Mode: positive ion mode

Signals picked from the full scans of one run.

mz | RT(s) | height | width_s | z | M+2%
149.955 | 380 | 9.2e0 | 7 | - | -
102.016 | 380 | 1.0e1 | 3 | - | -
612.172 | 380 | 1.0e1 | 3 | - | -
112.017 | 381 | 3.8e1 | 35 | - | -
442.271 | 381 | 2.3e1 | 4 | - | -
114.974 | 382 | 1.4e1 | 5 | - | -
258.885 | 382 | 1.1e1 | 3 | - | -
145.927 | 382 | 1.3e1 | 4 | - | -
562.029 | 383 | 7.1e0 | 6 | - | -
177.056 | 383 | 4.3e1 | 4 | - | -
807.206 | 383 | 2.6e1 | 4 | - | -
866.310 | 383 | 1.7e1 | 4 | - | -
1540.452 | 383 | 1.3e1 | 4 | - | -
605.276 | 383 | 7.5e0 | 4 | - | -
547.287 | 384 | 4.7e1 | 4 | - | -
255.214 | 384 | 4.4e1 | 5 | - | -
417.081 | 384 | 3.0e1 | 4 | - | -
832.149 | 384 | 2.5e1 | 5 | - | -
100.508 | 384 | 1.7e1 | 16 | - | -
877.193 | 384 | 1.1e1 | 3 | - | -
159.969 | 384 | 1.6e1 | 7 | - | -
875.174 | 385 | 2.4e1 | 3 | - | -
111.986 | 385 | 1.9e1 | 4 | - | -
171.995 | 385 | 1.9e1 | 19 | - | -
195.140 | 385 | 1.9e1 | 3 | - | -
110.017 | 385 | 1.9e1 | 10 | - | -
157.999 | 385 | 1.7e1 | 3 | - | -
100.513 | 386 | 1.8e1 | 4 | - | -
114.971 | 386 | 1.1e1 | 6 | - | -
141.958 | 387 | 4.0e1 | 12 | - | -
729.184 | 387 | 3.4e1 | 5 | - | -
187.965 | 388 | 8.1e0 | 5 | - | -
100.007 | 388 | 5.1e0 | 7 | - | -
111.982 | 388 | 2.0e1 | 3 | - | -
115.967 | 388 | 1.7e1 | 5 | - | -
182.992 | 388 | 9.1e0 | 6 | - | -
113.062 | 389 | 1.0e1 | 5 | - | -
145.934 | 391 | 1.5e1 | 5 | - | -
177.055 | 391 | 6.1e0 | 4 | - | -
111.518 | 392 | 8.1e0 | 2 | - | -
147.968 | 392 | 7.2e0 | 8 | - | -
143.038 | 392 | 4.3e0 | 5 | - | -
156.980 | 393 | 1.3e1 | 4 | - | -
113.017 | 393 | 7.1e0 | 4 | - | -
100.510 | 394 | 1.3e1 | 18 | - | -
223.996 | 394 | 8.1e0 | 4 | - | -
171.991 | 395 | 2.1e1 | 4 | - | -
139.988 | 395 | 1.4e1 | 8 | - | -
199.988 | 395 | 7.1e0 | 9 | - | -
131.966 | 395 | 6.3e0 | 7 | - | -
100.012 | 396 | 7.1e0 | 3 | - | -
144.989 | 396 | 5.1e0 | 7 | - | -
764.425 | 397 | 1.3e1 | 4 | - | -
159.966 | 398 | 1.9e1 | 5 | - | -
141.961 | 398 | 3.9e1 | 7 | - | -
149.952 | 398 | 1.1e1 | 8 | - | -
782.287 | 398 | 6.1e0 | 4 | - | -
165.977 | 398 | 4.4e0 | 4 | - | -
115.966 | 399 | 1.7e1 | 8 | - | -
110.018 | 400 | 2.2e1 | 20 | - | -
139.985 | 400 | 1.5e1 | 3 | - | -
126.955 | 400 | 5.4e0 | 6 | - | -
144.975 | 402 | 6.3e0 | 3 | - | -
102.018 | 402 | 9.1e0 | 4 | - | -
111.984 | 403 | 2.0e1 | 6 | - | -
145.933 | 403 | 1.3e1 | 4 | - | -
159.117 | 403 | 1.5e1 | 5 | - | -
159.967 | 404 | 1.6e1 | 8 | - | -
124.959 | 405 | 6.1e0 | 7 | - | -
139.987 | 406 | 1.5e1 | 6 | - | -
111.521 | 406 | 1.4e1 | 9 | - | -
101.068 | 406 | 4.1e0 | 5 | - | -
130.006 | 407 | 1.5e1 | 6 | - | -
171.992 | 407 | 1.3e1 | 6 | - | -
141.960 | 407 | 4.3e1 | 5 | - | -
126.956 | 408 | 6.1e0 | 6 | - | -
156.974 | 409 | 1.5e1 | 6 | - | -
111.986 | 409 | 2.7e1 | 4 | - | -
100.508 | 410 | 1.9e1 | 20 | - | -
140.955 | 410 | 7.1e0 | 6 | - | -
140.995 | 410 | 5.1e0 | 4 | - | -
114.976 | 411 | 1.6e1 | 4 | - | -
144.984 | 411 | 6.1e0 | 6 | - | -
182.981 | 412 | 1.6e1 | 7 | - | -
124.958 | 412 | 6.1e0 | 5 | - | -
145.931 | 412 | 1.5e1 | 5 | - | -
110.019 | 413 | 2.4e1 | 30 | - | -
112.519 | 415 | 7.1e0 | 4 | - | -
141.958 | 415 | 4.3e1 | 6 | - | -
156.970 | 415 | 1.6e1 | 5 | - | -
153.992 | 415 | 6.1e0 | 5 | - | -
100.015 | 416 | 6.1e0 | 3 | - | -
285.168 | 417 | 1.9e1 | 6 | - | -
208.944 | 417 | 5.1e0 | 5 | - | -
137.991 | 418 | 5.1e0 | 6 | - | -
144.982 | 418 | 7.1e0 | 4 | - | -
100.010 | 418 | 7.1e0 | 3 | - | -
600.298 | 419 | 2.3e1 | 5 | - | -
113.018 | 419 | 6.1e0 | 7 | - | -
557.167 | 419 | 2.8e1 | 3 | - | -
291.193 | 419 | 1.0e1 | 3 | - | -
153.982 | 420 | 8.1e0 | 4 | - | -
111.982 | 421 | 2.5e1 | 16 | - | -
241.880 | 421 | 1.5e1 | 5 | - | -
159.964 | 421 | 2.1e1 | 15 | - | -
112.517 | 422 | 8.1e0 | 10 | - | -
145.934 | 422 | 1.7e1 | 5 | - | -
115.966 | 423 | 2.0e1 | 27 | - | -
303.886 | 423 | 7.9e0 | 3 | - | -
143.961 | 423 | 1.7e1 | 2 | - | -
236.946 | 424 | 1.0e1 | 5 | - | -
110.522 | 424 | 4.1e0 | 4 | - | -
241.888 | 424 | 1.8e1 | 7 | - | -
330.069 | 424 | 1.6e1 | 4 | - | -
182.974 | 425 | 2.1e1 | 4 | - | -
184.982 | 425 | 1.1e1 | 8 | - | -
156.972 | 426 | 1.7e1 | 5 | - | -
156.985 | 426 | 8.2e0 | 5 | - | -
171.992 | 427 | 1.9e1 | 4 | - | -
267.071 | 427 | 4.6e1 | 6 | - | -
141.962 | 427 | 3.5e1 | 3 | - | -
367.179 | 428 | 4.2e1 | 5 | - | -
196.144 | 428 | 3.9e1 | 4 | - | -
695.404 | 428 | 3.7e1 | 2 | - | -
1094.526 | 428 | 3.2e1 | 5 | - | -
133.104 | 428 | 3.0e1 | 3 | - | -
347.280 | 428 | 1.2e1 | 3 | - | -
113.014 | 428 | 6.2e0 | 4 | - | -
145.102 | 428 | 5.1e0 | 4 | - | -
346.262 | 428 | 4.6e1 | 5 | - | -
159.119 | 428 | 4.3e1 | 6 | - | -
374.297 | 428 | 4.2e1 | 5 | - | -
382.151 | 428 | 3.1e1 | 5 | - | -
135.117 | 428 | 2.7e1 | 5 | - | -
167.146 | 428 | 2.2e1 | 4 | - | -
604.436 | 428 | 2.2e1 | 3 | - | -
693.368 | 428 | 1.3e1 | 4 | - | -
111.082 | 428 | 9.1e0 | 3 | - | -
708.377 | 429 | 4.7e1 | 4 | - | -
387.147 | 429 | 4.6e1 | 4 | - | -
622.439 | 429 | 1.6e1 | 3 | - | -
236.171 | 429 | 1.3e1 | 4 | - | -
107.082 | 429 | 1.1e1 | 5 | - | -
109.100 | 429 | 6.1e0 | 6 | - | -
425.157 | 429 | 1.3e1 | 3 | - | -
123.114 | 429 | 6.3e0 | 4 | - | -
100.014 | 429 | 6.1e0 | 3 | - | -
153.090 | 429 | 5.0e0 | 5 | - | -
557.175 | 430 | 3.1e1 | 4 | - | -
171.108 | 430 | 1.7e1 | 5 | - | -
362.146 | 430 | 1.6e1 | 3 | - | -
154.988 | 430 | 1.5e1 | 6 | - | -
197.036 | 431 | 5.9e0 | 3 | - | -
497.142 | 431 | 4.4e1 | 3 | - | -
267.063 | 431 | 2.9e1 | 5 | - | -
114.973 | 432 | 9.1e0 | 7 | - | -
113.014 | 432 | 9.1e0 | 4 | - | -
661.284 | 433 | 2.1e1 | 5 | - | -
616.278 | 433 | 1.0e1 | 5 | - | -
110.022 | 435 | 2.4e1 | 12 | - | -
143.963 | 435 | 1.3e1 | 5 | - | -
199.987 | 435 | 6.1e0 | 4 | - | -
100.509 | 435 | 1.6e1 | 6 | - | -
139.985 | 435 | 1.6e1 | 12 | - | -
117.961 | 435 | 7.1e0 | 7 | - | -
169.983 | 436 | 2.0e1 | 4 | - | -
112.959 | 436 | 1.4e1 | 6 | - | -
142.969 | 436 | 1.1e1 | 3 | - | -
130.011 | 436 | 6.1e0 | 2 | - | -
117.938 | 436 | 1.0e1 | 4 | - | -
156.967 | 437 | 1.9e1 | 4 | - | -
114.970 | 437 | 1.5e1 | 6 | - | -
199.184 | 437 | 4.1e0 | 4 | - | -
145.955 | 438 | 4.1e0 | 4 | - | -
145.931 | 438 | 1.4e1 | 5 | - | -
141.003 | 438 | 9.1e0 | 5 | - | -
142.988 | 439 | 7.1e0 | 7 | - | -
241.886 | 439 | 2.1e1 | 4 | - | -
782.293 | 440 | 6.1e0 | 4 | - | -
171.992 | 440 | 1.8e1 | 9 | - | -
112.962 | 440 | 1.3e1 | 4 | - | -
112.514 | 441 | 7.1e0 | 11 | - | -
141.963 | 441 | 4.7e1 | 10 | - | -
102.128 | 441 | 4.1e0 | 5 | - | -
116.978 | 441 | 4.1e0 | 5 | - | -
127.049 | 443 | 6.1e0 | 3 | - | -
110.019 | 443 | 2.4e1 | 14 | - | -
111.521 | 444 | 1.7e1 | 12 | - | -
149.956 | 444 | 1.3e1 | 3 | - | -
187.961 | 444 | 6.1e0 | 4 | - | -
111.985 | 445 | 2.1e1 | 18 | - | -
241.888 | 445 | 1.7e1 | 5 | - | -
599.179 | 445 | 9.1e0 | 4 | - | -
144.987 | 446 | 7.1e0 | 8 | - | -
140.997 | 446 | 6.8e0 | 3 | - | -
110.526 | 446 | 4.6e0 | 3 | - | -
101.508 | 446 | 4.1e0 | 8 | - | -
156.970 | 446 | 1.5e1 | 8 | - | -
126.963 | 446 | 1.3e1 | 6 | - | -
102.031 | 446 | 4.1e0 | 5 | - | -
